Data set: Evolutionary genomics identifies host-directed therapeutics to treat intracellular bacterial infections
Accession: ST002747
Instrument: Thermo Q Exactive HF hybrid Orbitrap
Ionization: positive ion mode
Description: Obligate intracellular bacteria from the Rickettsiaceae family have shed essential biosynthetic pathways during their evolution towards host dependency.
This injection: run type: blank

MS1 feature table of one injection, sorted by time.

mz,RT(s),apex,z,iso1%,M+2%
255.218,377,1.9e5,-,-,-
273.138,377,1.7e5,-,-,-
197.167,377,9.1e4,-,-,-
112.112,377,9.5e5,-,-,-
196.154,377,8.9e4,-,-,-
196.221,377,8.9e4,-,-,-
76.076,378,6.8e5,-,-,-
412.209,378,1.3e6,1,22,4
270.155,378,5.3e5,-,-,-
253.128,378,2.8e5,-,-,-
60.064,379,5.7e5,-,-,-
214.033,379,2.1e5,-,-,-
275.110,379,1.3e5,-,-,-
164.092,379,1.3e5,-,-,-
176.147,381,3.8e5,-,-,-
214.070,381,1.8e5,-,-,-
197.167,381,9.1e4,-,-,-
136.097,382,2.4e5,-,-,-
105.044,382,8.3e4,-,-,-
196.155,382,1.2e5,-,-,-
124.059,382,1.9e5,-,-,-
60.058,383,1.6e5,-,-,-
196.184,383,8.5e4,-,-,-
90.977,384,1.2e5,-,-,-
197.167,384,1.0e5,-,-,-
60.058,385,1.8e5,-,-,-
240.207,385,1.2e5,-,-,-
106.086,385,1.3e6,1,4,-
92.037,385,1.8e5,-,-,-
234.213,385,1.6e5,-,-,-
214.099,386,7.1e5,-,-,-
77.039,386,4.3e5,-,-,-
95.049,386,3.9e5,1,10,-
214.105,386,3.4e5,-,-,-
122.081,386,2.0e5,-,-,-
214.067,386,1.3e5,-,-,-
105.045,386,9.8e4,-,-,-
135.080,386,9.0e4,-,-,-
86.060,387,2.6e5,-,-,-
345.847,387,1.3e5,-,-,-
